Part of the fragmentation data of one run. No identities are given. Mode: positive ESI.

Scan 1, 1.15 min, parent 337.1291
143.049	31.9
144.002	4.9
189.030	81.0
190.040	10.6
203.060	6.0
205.066	100.0
206.084	20.1
221.093	10.0
231.073	25.7
249.022	49.1
250.073	6.6
267.008	98.5
268.069	14.4
319.124	4.9

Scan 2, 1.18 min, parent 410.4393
134.096	7.2
162.060	28.1
190.057	51.8
191.044	7.6
283.126	100.0
284.180	19.6
285.205	4.2
288.194	4.4
288.801	16.8
289.060	18.0
290.098	9.3
388.752	4.0
391.259	4.9

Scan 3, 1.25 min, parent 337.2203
143.076	27.2
189.021	70.2
190.059	10.6
203.020	7.3
205.077	100.0
206.068	17.8
221.067	11.8
231.032	26.0
232.021	8.8
249.045	31.4
250.044	6.1
267.032	75.4
268.012	11.1
319.047	4.4

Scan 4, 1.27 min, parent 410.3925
134.068	5.1
162.098	28.3
190.050	67.6
191.027	7.2
283.140	100.0
284.187	20.7
289.062	35.3
289.980	8.0
312.137	4.2
392.169	4.4
393.125	5.0

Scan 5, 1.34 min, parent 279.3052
149.005	20.7
150.054	9.6
179.999	8.9
195.054	9.4
201.052	23.3
205.002	11.5
214.897	9.6
218.979	100.0
220.990	11.6
257.710	10.8
259.872	11.7
260.092	39.4
262.044	19.4
263.182	13.4

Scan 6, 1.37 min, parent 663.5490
495.210	13.2
551.243	51.8
552.250	16.6
607.282	100.0
608.317	31.2
609.287	4.0

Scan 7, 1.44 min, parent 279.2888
163.070	8.7
177.053	16.1
195.162	11.4
200.996	12.9
205.062	9.3
208.041	12.3
219.016	100.0
219.999	13.8
223.080	10.8
259.936	9.2
260.133	13.5
261.109	21.4
262.164	11.8
263.204	9.6

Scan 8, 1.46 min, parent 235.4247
150.043	32.9
188.929	26.2
189.096	38.9
189.956	76.0
191.077	100.0
193.007	37.1
193.902	34.6
203.970	53.6
207.027	62.3
208.251	25.2
216.022	26.0
217.125	81.2
218.097	33.3
220.010	51.7

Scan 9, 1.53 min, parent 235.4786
118.020	22.9
145.047	28.1
148.976	25.2
158.000	27.9
158.965	25.8
163.135	22.4
165.010	39.8
189.110	25.7
189.970	96.0
191.118	100.0
194.898	20.6
207.100	92.7
207.832	22.5
217.008	35.1

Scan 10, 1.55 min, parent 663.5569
495.176	14.7
496.161	8.3
551.239	55.2
552.254	19.7
553.185	4.3
607.274	100.0
608.266	27.2

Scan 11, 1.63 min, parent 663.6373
495.193	7.2
496.163	7.8
551.233	64.8
552.308	21.6
553.219	5.0
601.024	4.8
607.323	100.0
608.302	45.0

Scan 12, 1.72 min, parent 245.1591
120.035	100.0
121.084	16.1
123.053	24.4
134.996	20.8
144.161	19.6
162.170	17.4
172.952	16.3
198.028	31.6
199.168	29.5
203.061	21.4
217.061	94.1
222.928	15.8
226.145	36.0
227.105	19.9

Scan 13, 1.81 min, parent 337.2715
115.087	4.9
143.027	23.4
144.004	7.8
189.029	77.9
190.027	6.3
205.073	100.0
206.051	15.4
221.068	12.5
231.069	22.3
231.998	4.7
249.070	27.5
250.030	6.3
267.050	81.2
268.040	10.1

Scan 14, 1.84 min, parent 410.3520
134.130	11.0
162.060	45.0
190.041	70.3
191.047	9.4
283.151	100.0
284.117	21.0
289.099	26.1
336.098	8.3
337.077	5.5
390.719	4.4
393.953	4.4

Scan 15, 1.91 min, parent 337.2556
115.077	5.7
143.069	20.7
189.033	77.1
190.042	11.0
205.069	100.0
206.107	16.6
221.101	15.9
231.047	21.5
249.050	29.4
250.043	6.1
267.022	83.6
268.051	10.0
319.111	6.2

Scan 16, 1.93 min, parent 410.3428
134.065	10.9
162.099	30.4
163.149	4.4
190.061	56.0
191.019	8.3
283.133	100.0
284.141	14.0
288.895	18.0
289.094	5.3
336.057	6.6
383.238	4.3

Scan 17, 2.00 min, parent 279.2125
149.010	35.1
167.055	24.7
173.173	15.4
187.119	21.2
201.000	13.8
205.027	27.9
218.971	100.0
220.004	18.4
233.047	18.6
234.059	15.7
259.996	26.5
261.109	13.5
262.137	25.9
263.129	21.1

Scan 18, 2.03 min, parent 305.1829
105.136	12.0
122.162	17.0
157.097	12.7
179.150	15.0
224.022	9.9
243.007	10.8
260.952	12.9
263.088	9.7
273.139	12.9
275.024	12.5
276.862	9.9
280.760	100.0
286.049	23.7
287.139	9.9

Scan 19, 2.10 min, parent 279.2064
123.086	29.5
149.095	75.1
150.161	17.4
154.001	26.5
187.960	29.7
190.991	21.7
202.084	20.6
205.963	28.6
206.988	61.0
219.011	100.0
220.070	56.6
246.991	20.4
260.080	41.2
266.959	19.1

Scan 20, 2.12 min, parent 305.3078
102.047	17.6
122.049	22.1
207.114	12.7
246.058	15.9
250.019	15.9
260.893	19.8
278.318	24.0
280.756	100.0
281.818	45.8
282.710	14.4
286.964	19.9
287.921	10.7
288.232	17.7
292.897	13.1

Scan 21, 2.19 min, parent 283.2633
133.090	100.0
134.144	14.6
146.994	4.3
149.128	10.7
177.010	48.7
195.083	15.6
199.084	5.4
239.129	11.9
247.207	33.3
248.148	7.1
263.301	4.4
264.048	6.1
265.179	42.5
266.204	4.6

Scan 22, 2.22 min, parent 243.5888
102.122	100.0
121.147	8.2
123.137	66.8
128.106	7.5
135.094	16.0
147.143	7.3
168.035	7.1
180.147	8.7
184.093	16.2
186.076	28.6
194.162	8.8
198.007	11.7
213.866	7.9
227.959	11.8

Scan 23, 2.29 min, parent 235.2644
131.116	31.6
135.020	21.7
188.051	24.8
189.025	55.5
189.892	86.6
190.995	49.7
193.055	42.0
205.916	24.1
207.059	100.0
216.001	49.7
217.103	59.8
218.986	21.5
220.073	41.9
221.030	26.7

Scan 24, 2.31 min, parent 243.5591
102.129	100.0
103.121	29.9
120.080	19.7
123.105	97.7
135.121	43.9
165.164	18.6
184.233	20.3
186.210	29.2
189.115	17.9
197.005	29.5
215.103	20.0
224.959	18.5
226.178	36.4
241.959	17.8

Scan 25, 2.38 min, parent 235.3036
157.950	29.3
164.910	36.5
173.110	23.4
176.087	22.1
177.042	28.9
189.141	30.6
189.905	100.0
191.142	96.8
206.779	27.6
207.005	66.5
207.899	21.8
217.028	74.5
218.897	27.0
220.011	58.3

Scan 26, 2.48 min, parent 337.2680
115.082	4.1
143.047	25.4
189.015	96.8
189.982	11.1
205.056	98.5
206.042	19.6
221.036	11.4
231.053	34.7
248.997	24.0
250.066	7.5
267.052	100.0
268.107	11.2

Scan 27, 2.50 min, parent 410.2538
134.146	8.3
162.080	28.5
163.075	5.1
190.032	74.4
191.003	5.0
283.155	100.0
284.151	19.2
289.044	23.2
364.987	5.7

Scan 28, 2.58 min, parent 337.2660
143.055	20.9
144.086	7.0
188.978	78.1
190.124	6.7
205.071	100.0
206.084	12.7
221.026	14.9
231.046	29.4
232.064	7.2
249.065	29.8
250.021	5.1
267.066	74.6
268.092	9.5
321.204	5.1

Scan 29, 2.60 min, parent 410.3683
134.100	5.8
162.114	38.4
163.029	4.3
190.064	70.7
191.095	7.4
283.156	100.0
284.175	16.9
285.188	6.2
288.725	7.3
289.068	25.0
297.971	4.6
333.986	6.5
336.028	10.2
394.051	4.3

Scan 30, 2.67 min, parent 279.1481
148.973	18.8
183.003	40.9
201.005	31.8
217.037	20.7
219.007	100.0
219.981	28.7
232.991	29.4
235.241	20.7
237.013	46.1
260.082	24.1
261.057	48.3
262.070	17.5
263.192	30.2
269.304	29.2

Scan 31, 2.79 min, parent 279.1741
148.947	27.0
163.154	29.4
188.178	26.6
204.976	27.6
207.039	27.9
209.147	22.7
218.990	100.0
219.164	19.3
235.094	37.1
243.125	32.8
259.940	23.9
261.105	74.8
261.899	28.2
262.053	20.0

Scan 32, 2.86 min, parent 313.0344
145.060	80.0
146.048	8.1
174.965	10.5
177.024	100.0
188.025	80.6
189.022	8.5
251.026	7.3
257.155	8.4
269.026	7.1
273.045	9.4
280.995	10.8
293.166	17.1
295.257	11.9
296.023	8.2

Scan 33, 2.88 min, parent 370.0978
145.144	25.1
236.020	81.0
256.047	7.5
257.187	8.8
307.109	100.0
308.071	18.5
319.960	8.5
334.153	7.4
347.769	9.6
350.131	13.5
351.202	8.6
351.948	10.8
353.169	11.3
355.034	18.0

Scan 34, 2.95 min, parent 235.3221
130.834	23.9
135.134	27.5
189.917	79.9
191.049	71.3
193.014	54.3
207.095	100.0
208.127	45.3
215.952	27.4
216.164	22.1
217.083	45.4
217.903	23.9
219.084	21.6
220.026	53.8
220.960	21.1

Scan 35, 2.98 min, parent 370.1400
145.165	12.5
235.962	100.0
236.944	10.6
254.715	14.6
256.082	15.1
271.711	13.9
307.143	91.2
308.129	17.6
346.308	15.0
350.701	12.1
351.941	22.8
353.071	11.4
354.943	15.1
356.116	14.1

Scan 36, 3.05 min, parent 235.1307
135.868	17.5
158.935	17.2
161.134	22.5
175.056	42.7
176.034	38.7
177.047	33.4
187.948	20.5
188.979	17.2
189.942	100.0
191.026	81.2
207.053	49.1
215.001	19.8
215.985	21.1
217.128	36.8

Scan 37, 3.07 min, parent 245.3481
120.064	100.0
144.074	26.0
168.053	16.1
173.034	17.1
189.084	22.3
200.084	18.6
209.960	17.4
213.887	18.0
215.991	27.3
217.058	100.0
227.011	68.7
227.976	45.9
228.994	39.1
235.991	16.5

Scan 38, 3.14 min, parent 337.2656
143.062	24.1
144.105	5.4
189.032	90.3
189.996	7.9
205.059	100.0
206.027	8.8
221.137	10.0
231.084	22.7
249.034	24.3
250.022	6.1
267.031	94.9
268.035	15.3
320.072	6.6
321.222	6.4

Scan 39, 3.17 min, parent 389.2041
280.897	22.5
327.004	21.7
345.931	37.4
348.024	23.8
362.036	24.7
365.802	30.5
367.418	24.5
369.223	28.3
369.801	32.3
370.065	80.1
371.106	100.0
372.073	29.0
373.109	30.3
384.428	31.5

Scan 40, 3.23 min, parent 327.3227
133.101	100.0
134.125	6.2
177.072	33.7
221.065	6.2
239.102	12.2
283.119	21.4

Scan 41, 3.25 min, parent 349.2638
236.000	24.7
275.885	28.5
286.928	22.4
304.052	21.4
304.944	29.6
306.875	33.3
312.086	35.0
315.906	22.2
316.214	27.2
321.129	37.9
322.075	100.0
330.049	31.7
330.986	47.9
332.039	45.3

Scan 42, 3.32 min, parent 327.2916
133.061	100.0
134.120	8.3
177.049	34.0
221.136	13.2
222.023	4.2
228.053	5.0
239.077	18.3
266.040	4.2
283.096	21.0
308.125	10.6
309.086	20.7
309.893	7.5
310.944	4.9

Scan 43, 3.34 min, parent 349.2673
246.048	35.3
280.926	55.1
295.085	48.1
302.003	56.2
306.848	41.0
311.944	38.2
314.055	47.4
319.068	79.6
322.068	63.1
324.954	43.8
330.058	100.0
330.980	78.8
331.741	35.9
332.132	98.0

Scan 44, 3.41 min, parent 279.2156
122.057	24.5
201.018	23.6
219.004	100.0
220.050	29.7
220.991	18.3
223.178	24.0
234.996	16.8
239.959	16.3
243.087	26.6
248.077	17.5
260.135	20.7
261.042	63.0
261.908	15.9
263.117	22.8

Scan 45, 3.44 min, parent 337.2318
143.060	28.1
189.036	74.5
189.973	13.4
205.054	100.0
206.063	18.2
209.067	5.2
221.081	15.2
231.022	22.5
249.035	27.8
266.995	66.7
268.007	12.1
303.298	6.3
319.110	6.8
320.150	7.2

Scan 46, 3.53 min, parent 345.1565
169.063	15.5
313.070	100.0
314.055	20.4
327.143	24.6
328.133	5.3

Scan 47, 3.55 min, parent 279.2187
158.010	15.3
167.080	43.6
180.023	15.0
200.960	25.2
216.995	20.9
218.983	100.0
220.109	16.7
234.126	46.3
244.991	20.7
251.112	24.5
260.069	71.8
261.153	89.8
263.223	29.8
275.834	23.1

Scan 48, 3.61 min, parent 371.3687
133.065	100.0
134.072	7.2
175.140	4.7
177.068	82.9
221.123	19.7
239.055	6.6
265.114	6.6
283.110	29.5
327.139	21.9
352.054	4.6
353.103	11.0

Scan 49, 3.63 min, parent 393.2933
149.018	30.0
155.173	27.9
268.110	41.5
279.897	31.6
300.067	42.9
308.990	31.7
349.092	61.7
359.141	34.1
370.967	33.6
374.237	95.2
374.871	98.9
375.157	43.4
376.219	100.0
377.307	41.5

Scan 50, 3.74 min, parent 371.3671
133.089	100.0
177.079	85.8
221.010	20.8
236.008	28.5
265.089	14.6
283.131	40.9
307.057	29.0
327.147	38.8
349.165	13.9
352.079	41.6
352.748	13.8
353.163	34.0
354.159	15.8
355.038	39.3

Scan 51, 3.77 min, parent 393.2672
265.055	29.1
267.141	29.0
268.129	100.0
302.026	35.4
333.127	35.8
347.993	33.2
348.853	30.0
349.076	32.0
352.099	28.3
362.140	46.7
366.072	30.2
374.150	60.1
375.089	85.2
376.038	86.7

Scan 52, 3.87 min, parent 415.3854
133.090	96.9
134.054	8.5
174.995	11.9
177.081	100.0
220.874	14.3
221.153	27.7
265.079	16.8
283.078	13.7
309.104	22.9
327.152	50.2
353.114	9.4
371.148	29.3
396.937	6.1
398.067	6.0

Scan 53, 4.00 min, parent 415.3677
133.086	100.0
177.070	81.0
221.030	29.2
302.043	11.7
309.119	24.4
327.175	49.3
353.008	19.0
368.168	18.3
370.008	12.4
371.165	54.9
385.075	16.9
396.084	45.1
397.090	43.8
398.068	29.4

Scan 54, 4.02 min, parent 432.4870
403.111	58.1
404.160	9.3
413.032	4.8
414.071	5.3
415.183	100.0
416.163	24.4

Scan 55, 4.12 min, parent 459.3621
133.058	72.1
177.039	100.0
265.068	42.3
283.193	20.0
311.085	25.1
351.179	14.1
353.175	15.6
355.085	14.0
371.131	34.9
397.228	69.2
415.183	48.7
416.119	19.6
424.304	26.2
441.155	33.6

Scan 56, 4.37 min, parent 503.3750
177.068	60.9
221.074	45.4
441.100	50.1
455.087	40.2
457.128	27.7
459.171	62.8
466.016	31.9
469.126	27.0
483.904	39.0
484.160	81.2
485.122	100.0
486.086	61.9
487.137	72.5
493.545	40.2

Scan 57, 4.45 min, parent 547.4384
177.041	100.0
221.125	46.3
265.159	65.1
283.062	33.1
309.108	36.2
353.138	31.4
371.258	37.5
415.167	28.7
441.097	29.3
459.215	79.5
503.160	68.0
504.248	50.9
529.166	35.4
530.254	63.3

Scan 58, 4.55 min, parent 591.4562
221.069	100.0
353.026	50.3
397.236	54.0
492.022	30.6
503.276	91.3
539.084	37.7
545.835	34.5
547.240	98.6
557.175	31.2
572.184	36.0
573.079	51.8
573.800	32.9
574.337	37.0
575.040	42.2

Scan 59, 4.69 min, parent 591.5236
253.945	46.4
279.001	56.9
479.143	40.5
526.889	45.9
528.040	46.4
529.998	100.0
547.179	76.3
555.004	38.1
563.100	50.1
571.947	77.8
572.221	55.1
573.011	98.6
574.112	86.9
575.114	42.0

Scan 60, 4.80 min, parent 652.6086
244.089	5.5
440.197	9.1
563.145	4.6
587.995	6.1
589.923	4.6
591.196	7.3
632.937	6.3
633.202	5.6
634.042	13.2
635.222	100.0
636.239	38.4
637.254	9.7
642.225	7.2
646.501	9.4

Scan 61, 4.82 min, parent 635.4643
353.202	24.0
539.211	25.3
571.054	20.9
573.005	37.2
575.024	25.2
577.134	26.7
585.066	19.3
591.198	25.0
593.198	28.6
616.102	81.9
616.431	40.4
617.041	100.0
618.150	47.9
619.215	39.3

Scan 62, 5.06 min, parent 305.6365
240.966	10.6
274.958	100.0
275.979	8.0
276.922	13.0
286.874	8.0
287.061	4.4

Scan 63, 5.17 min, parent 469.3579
168.127	20.5
183.954	9.6
226.071	11.2
286.097	41.5
426.044	9.8
449.760	10.2
450.113	23.0
451.104	14.1
452.114	20.6
452.919	11.0
459.285	35.5
461.155	100.0
461.656	36.5
462.170	10.0

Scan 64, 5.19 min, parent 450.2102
177.157	37.0
199.077	54.6
219.112	21.7
221.114	49.2
338.122	31.4
339.156	20.4
387.076	32.0
389.111	28.5
390.216	25.7
391.166	39.2
431.200	100.0
432.156	53.8
433.116	92.4
434.156	34.4

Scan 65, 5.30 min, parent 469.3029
334.129	49.6
336.165	22.9
407.022	36.7
422.106	32.0
423.082	25.7
433.078	23.2
440.030	23.6
450.095	77.5
450.334	26.4
451.074	100.0
452.171	84.1
453.143	42.2
459.198	33.4
461.187	69.6

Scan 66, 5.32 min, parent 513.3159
245.091	100.0
246.054	10.0
355.185	10.5
356.151	11.1
373.127	44.9
374.065	12.5
414.178	39.4
414.667	19.4
494.055	14.5
495.038	18.2
496.152	10.0
502.724	6.2
505.208	8.7
505.696	6.5

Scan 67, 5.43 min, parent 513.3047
245.082	100.0
355.085	27.1
373.132	37.5
414.163	38.8
429.268	22.8
437.101	20.3
468.848	22.7
492.868	21.1
494.128	98.6
495.148	97.3
495.880	20.4
496.157	62.5
497.078	50.7
505.659	25.6

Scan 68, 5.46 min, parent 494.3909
359.987	24.6
431.065	68.5
432.078	29.3
433.168	29.2
435.118	15.0
449.099	27.5
450.238	22.8
457.108	36.4
458.137	20.6
464.160	18.6
475.197	100.0
476.180	78.7
477.198	78.5
478.108	43.0

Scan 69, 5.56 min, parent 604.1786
177.080	84.4
199.128	76.0
221.088	80.5
242.987	38.2
309.147	42.5
560.226	56.1
568.237	39.8
574.249	53.5
582.256	51.3
585.043	83.9
585.245	43.2
585.917	100.0
586.137	50.8
587.132	87.3

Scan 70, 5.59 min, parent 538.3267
332.991	17.6
387.100	16.6
474.054	16.1
477.241	17.5
479.116	31.6
492.993	20.5
494.080	33.9
500.258	15.5
502.054	17.1
503.163	16.9
519.175	100.0
520.113	73.7
521.139	72.7
522.093	28.2

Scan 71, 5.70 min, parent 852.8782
398.351	21.7
399.355	26.4
561.407	5.7
706.392	77.8
707.395	100.0
708.423	36.9

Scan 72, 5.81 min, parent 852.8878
398.310	23.2
399.330	18.7
706.378	66.4
707.377	100.0
708.381	41.7
788.118	4.5
820.227	5.4
834.302	4.7
850.432	7.9

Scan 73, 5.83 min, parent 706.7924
367.337	4.4
380.191	7.9
398.285	48.5
399.319	28.2
560.326	100.0
561.351	91.2
561.897	4.9
562.329	13.0
563.272	5.2

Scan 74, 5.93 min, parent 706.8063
398.314	37.3
399.319	26.0
400.335	9.0
560.368	100.0
561.342	43.4
561.493	7.4
562.367	23.0
642.004	6.4
662.241	7.4
669.064	11.2
687.259	10.6
688.287	14.0
689.328	13.6
689.995	7.8

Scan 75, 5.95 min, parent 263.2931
131.050	10.6
149.025	100.0
151.013	76.2
151.989	7.5
159.982	10.0
163.178	6.9
177.053	5.9
187.991	8.9
213.116	6.2
217.190	13.0
220.029	7.8
228.147	6.0
229.022	5.8
245.151	30.1

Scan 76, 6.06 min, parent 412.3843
162.102	6.2
190.051	14.5
283.140	7.7
284.148	15.5
285.132	6.3
365.107	4.8
367.216	5.6
375.196	4.7
381.084	4.9
393.134	26.8
394.093	18.7
395.145	16.4
396.236	14.9
410.233	100.0

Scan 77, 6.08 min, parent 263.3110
147.054	14.9
149.044	100.0
150.137	12.9
150.986	22.1
160.039	17.0
175.082	19.4
203.109	10.7
217.130	26.5
242.928	11.0
244.160	19.9
245.053	33.1
246.041	18.0
247.045	15.3
248.928	19.0

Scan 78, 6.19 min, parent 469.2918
149.002	16.7
193.011	59.1
194.011	5.6
233.036	7.0
237.023	100.0
238.076	19.4
277.044	5.8
318.985	6.0
407.234	4.7
450.114	13.1
451.136	17.1
452.188	4.8
453.195	6.5
459.076	5.0

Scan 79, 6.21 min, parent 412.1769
162.037	33.8
190.059	73.1
283.160	89.0
284.181	34.7
288.704	16.3
288.926	14.2
375.107	12.5
377.195	12.5
392.199	20.4
393.116	27.3
394.101	16.5
395.085	23.7
397.212	28.7
410.243	100.0

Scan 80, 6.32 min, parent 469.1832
149.044	28.2
193.019	49.2
237.045	74.8
407.081	35.4
408.155	23.3
411.137	23.5
415.171	20.8
433.101	42.4
435.204	29.3
449.178	50.1
450.098	66.6
451.125	98.5
452.160	100.0
453.210	92.5

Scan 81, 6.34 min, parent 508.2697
310.299	7.8
328.292	32.7
329.322	8.4
346.315	100.0
347.284	29.6
412.284	5.2
454.327	6.4
472.317	12.5
489.166	4.1
490.300	14.2
491.242	7.1

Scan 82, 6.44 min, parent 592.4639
394.319	4.3
412.341	20.8
413.292	7.5
430.332	100.0
431.313	24.9
574.281	7.0

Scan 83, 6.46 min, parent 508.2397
247.104	18.9
310.217	19.0
328.337	27.3
343.081	16.8
346.292	100.0
347.278	15.9
442.312	15.6
471.166	26.2
473.129	25.0
489.187	83.4
490.125	53.8
490.975	34.6
491.225	26.9
492.122	35.4

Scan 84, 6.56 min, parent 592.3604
394.300	7.8
412.307	20.9
413.280	10.9
430.303	100.0
431.314	28.4
558.289	4.0
573.137	7.2
574.329	17.4
575.241	7.6
576.216	9.2

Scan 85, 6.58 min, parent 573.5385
411.293	100.0
412.308	39.8
413.298	12.7
555.215	4.9
557.077	4.5

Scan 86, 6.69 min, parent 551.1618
317.276	4.3
335.210	9.6
353.228	40.6
354.262	9.5
371.301	20.0
372.188	9.7
389.278	100.0
390.285	21.1
391.257	5.3
532.084	5.5
532.611	5.3
532.901	10.2
533.207	21.5
534.183	5.7

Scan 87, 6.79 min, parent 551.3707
336.350	6.4
353.269	28.1
354.293	14.1
371.295	15.4
372.337	22.7
389.287	51.9
390.326	100.0
391.344	15.8
480.414	5.6
498.302	9.5
515.256	8.7
532.249	8.7
533.192	14.9
534.305	22.4

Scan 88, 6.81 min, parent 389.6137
271.041	7.9
310.348	5.8
317.265	16.0
335.267	22.4
336.237	4.6
353.252	100.0
354.270	22.3
370.161	11.7
371.187	27.9
372.349	55.6
373.264	10.5

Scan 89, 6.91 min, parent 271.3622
144.082	37.7
175.985	9.4
192.926	27.2
193.162	14.8
217.089	64.6
217.241	25.4
225.147	24.8
229.053	28.5
237.021	17.4
253.084	39.3
254.161	100.0
256.116	59.7

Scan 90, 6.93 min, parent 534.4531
336.324	15.1
338.252	7.8
354.323	42.6
355.285	9.4
356.312	20.5
372.320	17.6
373.369	6.1
374.310	40.6
497.249	5.1
498.274	9.2
515.217	9.8
516.315	100.0
517.281	34.2
518.409	8.3

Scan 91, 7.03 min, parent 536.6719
338.335	5.7
356.352	36.4
357.368	8.8
374.348	100.0
375.347	16.2
398.321	4.6
440.373	5.9
482.289	4.4
500.339	8.2
518.314	10.6

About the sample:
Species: Fungi
MS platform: amaZon X
Preparation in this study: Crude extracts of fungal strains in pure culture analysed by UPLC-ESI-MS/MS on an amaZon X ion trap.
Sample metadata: setting: root endosphere isolate; material: crude extract of pure fungal culture; method: UPLC-ESI-MS/MS, amaZon X
Project: Metabolomics-based chemotaxonomy of root endophytic fungi - UPLC-ESI-MS/MS dataset
Keywords: Endophytes, Fungi
